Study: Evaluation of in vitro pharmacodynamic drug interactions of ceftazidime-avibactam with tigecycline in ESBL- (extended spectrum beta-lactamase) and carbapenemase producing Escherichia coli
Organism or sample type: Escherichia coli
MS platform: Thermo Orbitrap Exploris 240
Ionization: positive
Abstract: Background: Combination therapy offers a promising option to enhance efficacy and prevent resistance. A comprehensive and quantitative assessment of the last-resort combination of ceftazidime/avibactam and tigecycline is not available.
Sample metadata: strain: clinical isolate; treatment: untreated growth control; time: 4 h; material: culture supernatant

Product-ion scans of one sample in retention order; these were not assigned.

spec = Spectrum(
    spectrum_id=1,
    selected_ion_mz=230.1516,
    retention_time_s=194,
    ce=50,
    peaks=[(70.0650, 100), (71.0683, 50), (72.0807, 2), (86.0963, 3), (87.0998, 1), (116.0709, 2), (117.0745, 1)]
)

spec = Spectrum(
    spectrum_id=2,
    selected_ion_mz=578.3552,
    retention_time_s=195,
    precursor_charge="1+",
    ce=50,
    peaks=[(70.0651, 100), (72.0805, 27), (220.2449, 30), (437.5278, 28)]
)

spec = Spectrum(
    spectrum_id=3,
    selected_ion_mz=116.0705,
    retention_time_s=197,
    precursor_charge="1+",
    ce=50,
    peaks=[(70.0650, 100), (116.0705, 22)]
)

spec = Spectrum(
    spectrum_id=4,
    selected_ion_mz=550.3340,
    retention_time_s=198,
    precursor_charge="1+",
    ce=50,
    peaks=[(62.3863, 18), (99.6349, 15), (102.7732, 17), (187.7865, 19), (228.3985, 44), (228.4292, 100), (336.5042, 15), (348.5728, 20), (367.6766, 19)]
)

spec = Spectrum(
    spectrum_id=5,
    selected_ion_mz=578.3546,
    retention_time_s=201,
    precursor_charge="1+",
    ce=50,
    peaks=[(70.0650, 100), (479.2698, 21), (488.3741, 17), (548.5989, 17)]
)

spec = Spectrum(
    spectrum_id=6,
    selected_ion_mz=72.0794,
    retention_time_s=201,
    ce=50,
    peaks=[(44.0494, 1), (53.0384, 1), (55.0541, 89), (56.0494, 1), (57.0572, 14), (72.0807, 100)]
)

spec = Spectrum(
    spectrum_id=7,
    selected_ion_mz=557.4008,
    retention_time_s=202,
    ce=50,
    peaks=[(61.9354, 37), (70.0650, 100), (72.0809, 86), (84.0810, 48), (86.0966, 83), (102.0538, 37), (225.1598, 62), (242.1881, 98)]
)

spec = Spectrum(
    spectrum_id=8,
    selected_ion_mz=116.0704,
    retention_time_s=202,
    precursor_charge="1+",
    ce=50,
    peaks=[(70.0650, 100), (116.0705, 22)]
)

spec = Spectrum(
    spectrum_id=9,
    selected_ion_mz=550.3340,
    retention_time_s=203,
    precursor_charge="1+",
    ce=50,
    peaks=[(70.0650, 22), (84.2004, 18), (228.4026, 100), (228.4350, 77)]
)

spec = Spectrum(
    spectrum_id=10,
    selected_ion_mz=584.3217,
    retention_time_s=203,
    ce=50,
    peaks=[(62.3716, 8), (113.6261, 8), (150.0494, 10), (154.7132, 8), (228.4093, 100), (228.4400, 14), (473.6940, 8)]
)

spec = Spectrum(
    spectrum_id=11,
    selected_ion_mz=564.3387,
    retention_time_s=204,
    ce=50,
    peaks=[(70.0651, 48), (72.0810, 18), (107.2895, 12), (136.2311, 12), (204.2582, 12), (228.4164, 100)]
)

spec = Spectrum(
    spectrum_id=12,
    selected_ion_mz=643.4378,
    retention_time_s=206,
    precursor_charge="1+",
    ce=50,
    peaks=[(70.0651, 59), (72.0806, 93), (86.0963, 100), (116.0708, 99), (185.1640, 31)]
)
